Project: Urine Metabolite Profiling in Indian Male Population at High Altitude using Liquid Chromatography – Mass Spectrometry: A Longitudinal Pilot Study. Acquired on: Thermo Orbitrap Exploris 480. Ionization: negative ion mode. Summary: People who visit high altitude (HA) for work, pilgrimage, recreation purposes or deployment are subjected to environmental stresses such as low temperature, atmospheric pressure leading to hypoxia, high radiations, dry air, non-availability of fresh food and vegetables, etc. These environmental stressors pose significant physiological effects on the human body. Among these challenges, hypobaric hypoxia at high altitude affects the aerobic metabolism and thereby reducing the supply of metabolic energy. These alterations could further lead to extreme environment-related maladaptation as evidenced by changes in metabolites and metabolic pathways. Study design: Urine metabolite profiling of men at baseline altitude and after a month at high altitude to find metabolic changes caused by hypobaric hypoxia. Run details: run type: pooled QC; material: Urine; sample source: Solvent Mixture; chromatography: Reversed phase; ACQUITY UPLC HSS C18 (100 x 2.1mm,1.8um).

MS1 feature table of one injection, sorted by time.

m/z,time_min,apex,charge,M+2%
274.111,5.73,3.6e6,-,-
391.079,5.73,3.5e6,-,-
271.154,5.73,2.8e6,-,-
270.007,5.73,2.5e6,-,-
135.008,5.73,2.5e6,-,-
706.280,5.75,8.3e6,1,-
255.086,5.75,8.1e6,-,-
203.092,5.75,7.7e6,-,-
230.012,5.75,7.1e6,-,-
512.211,5.75,6.0e6,-,-
616.168,5.75,4.8e6,1,-
218.045,5.75,4.4e6,-,-
345.118,5.75,3.8e6,1,-
491.211,5.75,3.5e6,-,-
109.029,5.75,3.3e6,-,-
306.137,5.75,2.5e6,-,-
215.128,5.75,2.3e6,-,-
288.090,5.75,2.2e6,-,-
281.023,5.75,2.1e6,-,-
421.206,5.75,1.9e6,-,-
328.103,5.76,7.2e6,-,-
240.980,5.76,4.4e6,-,-
337.091,5.76,3.4e6,-,-
311.076,5.76,3.1e6,-,-
331.102,5.76,3.1e6,-,-
667.189,5.76,2.8e6,-,-
807.327,5.76,2.8e6,-,-
389.180,5.76,2.4e6,-,-
211.060,5.76,2.0e6,-,-
107.050,5.78,1.6e7,-,-
367.102,5.78,1.0e7,1,-
415.123,5.78,1.0e7,1,-
206.045,5.78,9.5e6,-,-
399.164,5.78,8.2e6,-,-
343.138,5.78,8.0e6,1,-
245.048,5.78,5.1e6,-,-
367.065,5.78,4.8e6,-,-
322.092,5.78,4.8e6,-,-
230.102,5.78,4.6e6,-,-
164.071,5.78,4.1e6,-,-
318.064,5.78,3.1e6,-,-
212.092,5.78,2.0e6,-,-
227.996,5.80,1.5e7,1,-
548.215,5.80,1.5e7,1,-
369.081,5.80,1.4e7,-,-
334.092,5.80,8.6e6,1,-
213.076,5.80,8.1e6,1,-
123.045,5.80,5.5e6,-,-
246.097,5.80,4.9e6,-,-
331.139,5.80,4.4e6,-,-
338.087,5.80,3.6e6,-,-
316.139,5.80,2.7e6,-,-
169.086,5.80,2.6e6,-,-
202.996,5.80,2.1e6,-,-
248.095,5.80,2.0e6,-,-
273.097,5.80,2.0e6,-,-
306.100,5.81,5.5e6,-,-
572.142,5.81,5.1e6,-,-
228.087,5.81,3.2e6,-,-
415.159,5.81,3.1e6,-,-
353.086,5.81,2.5e6,-,-
301.139,5.81,2.5e6,-,-
501.189,5.81,2.5e6,-,-
635.163,5.81,2.2e6,-,-
203.007,5.81,1.9e6,-,-
329.159,5.81,1.9e6,-,-
278.106,5.83,1.2e7,-,-
128.035,5.83,1.2e7,-,-
275.058,5.83,1.1e7,-,-
603.275,5.83,1.0e7,-,-
575.142,5.83,8.2e6,1,-
385.112,5.83,6.6e6,-,-
262.074,5.83,4.7e6,-,-
325.092,5.83,4.2e6,-,-
615.275,5.83,4.2e6,-,-
719.274,5.83,4.1e6,-,-
731.274,5.83,3.7e6,-,-
402.147,5.83,3.5e6,-,-
475.144,5.83,2.7e6,-,-
369.117,5.85,8.9e6,1,-
332.116,5.85,6.4e6,-,-
405.211,5.85,5.8e6,-,-
391.032,5.85,5.6e6,1,-
192.066,5.85,5.1e6,-,-
303.107,5.85,3.6e6,-,-
229.107,5.85,3.0e6,-,-
763.300,5.85,2.5e6,-,-
261.043,5.86,7.5e6,1,-
461.201,5.86,4.3e6,1,-
285.133,5.88,8.9e6,1,-
417.175,5.88,7.7e6,1,-
230.996,5.88,7.0e6,-,-
419.154,5.88,6.2e6,-,-
387.164,5.88,5.7e6,-,-
229.017,5.88,5.6e6,-,-
299.112,5.88,5.1e6,-,-
311.160,5.88,4.6e6,-,-
548.234,5.88,3.8e6,-,-
162.022,5.88,3.6e6,-,-
231.032,5.88,3.0e6,-,-
357.154,5.88,1.9e6,-,-
347.133,5.90,1.6e7,1,-
327.107,5.90,1.3e7,1,-
279.097,5.90,9.2e6,1,-
199.804,5.90,7.4e6,-,-
471.185,5.90,7.1e6,-,-
237.089,5.90,5.6e6,-,-
113.061,5.90,4.1e6,-,-
139.112,5.90,3.7e6,-,-
303.144,5.90,3.5e6,-,-
183.102,5.90,3.5e6,-,-
346.095,5.90,3.2e6,-,-
245.102,5.90,3.0e6,-,-
157.123,5.90,3.0e6,-,-
254.996,5.90,2.9e6,-,-
273.133,5.90,2.7e6,-,-
242.102,5.90,2.7e6,-,-
342.082,5.90,2.3e6,-,-
244.118,5.90,2.2e6,-,-
446.220,5.90,2.1e6,-,-
397.112,5.91,9.0e6,-,-
172.097,5.91,8.7e6,-,-
236.092,5.91,8.4e6,-,-
215.128,5.91,4.4e6,-,-
451.099,5.91,3.8e6,-,-
430.189,5.91,3.3e6,-,-
339.107,5.91,2.8e6,-,-
419.190,5.91,2.5e6,-,-
359.097,5.91,2.3e6,-,-
155.107,5.91,2.3e6,-,-
257.011,5.93,8.2e6,1,-
212.092,5.93,7.6e6,-,-
126.031,5.93,7.1e6,-,-
278.106,5.93,5.7e6,-,-
444.204,5.93,5.6e6,-,-
195.102,5.93,5.1e6,-,-
391.159,5.93,4.8e6,-,-
614.208,5.93,4.7e6,-,-
335.170,5.93,4.4e6,-,-
320.116,5.93,3.3e6,-,-
431.165,5.93,2.6e6,-,-
505.191,5.93,2.3e6,-,-
130.087,5.93,2.2e6,-,-
337.149,5.93,2.1e6,-,-
303.053,5.93,2.1e6,-,-
199.097,5.95,1.4e7,-,-
436.218,5.95,1.3e7,-,-
170.082,5.95,1.2e7,1,-
383.043,5.95,1.0e7,1,-
245.138,5.95,8.5e6,1,-
355.066,5.95,8.1e6,-,-
230.102,5.95,7.4e6,-,-
299.076,5.95,6.6e6,-,-
146.045,5.95,6.0e6,-,-
295.129,5.95,5.3e6,-,-
157.086,5.95,3.9e6,-,-
358.121,5.95,3.0e6,-,-
610.248,5.95,2.1e6,-,-
593.106,5.96,7.6e6,1,-
321.108,5.96,4.1e6,-,-
615.181,5.96,4.0e6,-,-
646.179,5.96,2.4e6,-,-
754.254,5.96,2.1e6,-,-
303.097,5.96,2.0e6,-,-
526.191,5.96,2.0e6,-,-
159.066,5.98,1.1e7,-,-
349.149,5.98,1.1e7,1,-
243.123,5.98,9.3e6,1,-
275.022,5.98,9.2e6,1,-
275.112,5.98,7.7e6,-,-
393.175,5.98,5.5e6,1,-
429.081,5.98,5.5e6,-,-
263.095,5.98,4.9e6,-,-
194.045,5.98,4.0e6,-,-
438.085,5.98,3.9e6,-,-
197.081,5.98,3.9e6,-,-
224.092,5.98,3.4e6,-,-
386.063,5.98,3.2e6,-,-
701.181,5.98,3.1e6,-,-
402.121,5.98,3.1e6,-,-
209.081,5.98,2.6e6,-,-
155.071,5.98,2.6e6,-,-
386.126,5.98,2.5e6,-,-
313.176,5.98,2.5e6,-,-
640.132,5.98,2.3e6,-,-
175.097,5.98,2.3e6,-,-
389.144,5.98,2.3e6,-,-
243.032,6.00,9.9e6,1,-
307.139,6.00,9.2e6,-,-
372.183,6.00,8.8e6,-,-
369.081,6.00,6.3e6,-,-
246.991,6.00,4.4e6,-,-
469.079,6.00,3.1e6,-,-
120.012,6.00,2.9e6,-,-
376.142,6.00,2.6e6,-,-
399.092,6.00,2.5e6,-,-
355.138,6.00,2.4e6,-,-
153.092,6.00,2.3e6,-,-
277.118,6.00,2.2e6,-,-
305.105,6.01,1.3e7,1,-
429.175,6.01,1.2e7,1,-
213.076,6.01,1.0e7,1,-
403.196,6.01,8.6e6,1,-
687.165,6.01,6.3e6,1,-
333.154,6.01,5.2e6,-,-
453.138,6.01,4.4e6,-,-
421.170,6.01,3.8e6,-,-
240.123,6.01,3.1e6,-,-
131.035,6.01,3.1e6,-,-
261.133,6.01,3.1e6,-,-
345.118,6.01,2.6e6,-,-
429.138,6.01,2.6e6,-,-
388.142,6.01,2.5e6,-,-
412.105,6.01,2.4e6,-,-
780.269,6.01,2.1e6,-,-
740.238,6.01,2.1e6,-,-
319.139,6.01,2.1e6,-,-
189.076,6.03,1.5e7,-,-
252.087,6.03,1.2e7,1,-
682.233,6.03,1.1e7,1,-
311.076,6.03,7.9e6,-,-
459.185,6.03,7.3e6,1,-
126.031,6.03,7.2e6,-,-
208.097,6.03,6.8e6,-,-
648.155,6.03,6.4e6,-,-
455.154,6.03,5.3e6,-,-
319.048,6.03,3.9e6,-,-
293.015,6.03,3.9e6,-,-
375.164,6.03,3.8e6,-,-
710.191,6.03,3.5e6,-,-
696.248,6.03,2.5e6,1,-
532.127,6.03,2.5e6,-,-
487.217,6.03,2.3e6,-,-
228.980,6.03,2.3e6,-,-
311.112,6.03,2.2e6,-,-
696.212,6.03,2.2e6,-,-
698.228,6.03,2.0e6,-,-
626.116,6.03,1.9e6,-,-
273.043,6.05,1.6e7,-,-
183.066,6.05,1.2e7,-,-
327.155,6.05,1.2e7,-,-
540.207,6.05,1.1e7,-,-
257.048,6.05,9.5e6,-,-
172.097,6.05,8.3e6,-,-
355.102,6.05,8.1e6,1,-
298.074,6.05,5.3e6,-,-
413.107,6.05,4.2e6,-,-
381.130,6.05,4.1e6,-,-
254.102,6.05,3.7e6,-,-
329.086,6.05,3.7e6,-,-
691.316,6.05,2.6e6,-,-
431.154,6.05,2.5e6,-,-
406.178,6.05,2.0e6,-,-
202.053,6.06,9.9e6,-,-
229.017,6.06,7.8e6,-,-
327.071,6.06,5.2e6,-,-
203.128,6.06,5.2e6,-,-
378.165,6.06,4.8e6,-,-
533.167,6.06,3.8e6,-,-
457.170,6.06,3.2e6,-,-
443.154,6.06,2.9e6,-,-
179.034,6.06,2.3e6,-,-
354.886,6.06,2.2e6,-,-
356.883,6.06,1.9e6,-,-
107.050,6.08,1.7e7,-,-
247.118,6.08,7.7e6,-,-
333.118,6.08,6.4e6,1,-
369.117,6.08,5.4e6,-,-
226.389,6.08,4.9e6,-,-
125.060,6.08,4.7e6,-,-
255.086,6.08,3.1e6,-,-
286.165,6.08,1.9e6,-,-
195.810,6.10,1.6e7,-,-
188.006,6.10,1.3e7,-,-
549.126,6.10,1.1e7,-,-
589.158,6.10,4.0e6,1,-
201.801,6.10,3.4e6,-,-
560.114,6.10,2.3e6,-,-
401.162,6.10,2.2e6,-,-
199.804,6.11,1.2e7,-,-
631.204,6.11,9.2e6,1,-
266.963,6.11,6.8e6,-,-
537.163,6.11,4.5e6,-,-
339.071,6.11,4.3e6,-,-
566.179,6.11,3.7e6,-,-
559.146,6.11,3.7e6,-,-
521.131,6.11,3.2e6,-,-
649.214,6.11,2.8e6,-,-
565.157,6.11,2.6e6,-,-
197.117,6.11,2.4e6,-,-
218.996,6.11,2.4e6,-,-
591.209,6.11,2.2e6,-,-
488.078,6.11,2.2e6,-,-
607.204,6.11,2.1e6,-,-
565.194,6.11,1.9e6,-,-
187.000,6.13,1.7e7,-,-
375.020,6.13,1.4e7,-,-
202.108,6.13,1.1e7,-,-
617.189,6.13,8.7e6,1,-
186.998,6.13,8.5e6,-,-
420.077,6.13,7.8e6,1,-
587.178,6.13,7.3e6,-,-
186.997,6.13,6.7e6,-,-
702.223,6.13,6.0e6,1,-
243.134,6.13,3.8e6,-,-
527.084,6.13,3.3e6,-,-
275.103,6.13,2.6e6,-,-
611.199,6.13,2.5e6,-,-
275.149,6.13,2.4e6,-,-
531.152,6.13,2.2e6,-,-
568.110,6.13,2.2e6,-,-
607.168,6.13,2.0e6,-,-
637.215,6.13,2.0e6,-,-
603.137,6.13,1.9e6,-,-
397.002,6.15,1.2e7,1,16
392.046,6.15,8.4e6,1,-
802.127,6.15,7.4e6,1,-
217.976,6.15,7.0e6,-,-
725.209,6.15,6.4e6,-,-
653.209,6.15,3.9e6,-,-
619.205,6.15,3.3e6,-,-
645.183,6.15,2.6e6,-,-
537.196,6.15,2.5e6,-,-
617.225,6.15,2.2e6,-,-
547.183,6.15,2.1e6,-,-
187.012,6.16,1.7e7,-,-
593.189,6.16,1.2e7,1,-
165.055,6.16,1.2e7,-,-
405.175,6.16,1.1e7,-,-
589.194,6.16,6.4e6,1,-
706.218,6.16,5.6e6,-,-
471.095,6.16,5.5e6,-,-
535.147,6.16,4.2e6,-,-
657.183,6.16,2.8e6,-,-
633.183,6.16,2.8e6,-,-
387.128,6.16,2.5e6,-,-
147.045,6.16,2.0e6,-,-
216.095,6.16,1.9e6,-,-
704.238,6.16,1.9e6,-,-
559.110,6.18,8.8e6,-,-
376.102,6.18,8.7e6,-,-
564.116,6.18,8.2e6,-,-
635.199,6.18,6.3e6,1,-
157.086,6.18,6.1e6,-,-
295.129,6.18,4.6e6,-,-
567.170,6.18,3.4e6,-,-
376.023,6.18,2.5e6,-,-
187.021,6.18,2.2e6,-,-
661.214,6.18,1.9e6,-,-
643.168,6.19,6.7e6,1,-
545.131,6.19,6.7e6,1,-
341.123,6.19,6.4e6,-,-
455.154,6.19,5.0e6,-,-
615.173,6.19,4.5e6,-,-
529.136,6.19,3.7e6,-,-
603.173,6.19,2.8e6,-,-
591.173,6.21,1.2e7,1,-
618.203,6.21,6.3e6,-,-
226.389,6.21,5.9e6,-,-
634.175,6.21,4.5e6,1,-
673.214,6.21,3.6e6,-,-
485.201,6.21,3.2e6,-,-
215.128,6.21,2.2e6,-,-
532.130,6.21,1.9e6,-,-
370.095,6.23,1.4e7,-,-
560.082,6.23,5.2e6,-,-
743.141,6.23,4.8e6,-,-
244.126,6.23,3.6e6,-,-
587.142,6.23,3.0e6,-,-
187.018,6.23,2.7e6,-,-
418.152,6.23,2.0e6,-,-
230.996,6.24,1.4e7,-,-
589.111,6.24,8.2e6,1,-
172.097,6.24,7.1e6,-,-
754.254,6.24,7.1e6,-,-
113.024,6.24,6.8e6,-,-
708.211,6.24,5.3e6,-,-
174.055,6.24,3.2e6,-,-
723.162,6.24,2.9e6,-,-
242.996,6.24,2.7e6,-,-
250.107,6.24,2.0e6,-,-
111.081,6.26,1.2e7,-,-
632.207,6.26,1.0e7,-,-
561.126,6.26,9.8e6,1,-
796.300,6.26,9.7e6,-,-
551.142,6.26,6.9e6,1,-
571.147,6.26,5.7e6,1,-
724.207,6.26,4.9e6,-,-
798.316,6.26,3.5e6,-,-
780.269,6.26,3.4e6,-,-
710.263,6.26,3.3e6,-,-
570.217,6.26,2.7e6,-,-
725.227,6.26,2.6e6,-,-
618.228,6.26,2.3e6,-,-
334.132,6.26,2.0e6,-,-
245.011,6.28,1.5e7,-,-
631.167,6.28,1.4e7,1,-
635.236,6.28,9.4e6,1,-
283.154,6.28,8.0e6,-,-
256.131,6.28,3.7e6,-,-
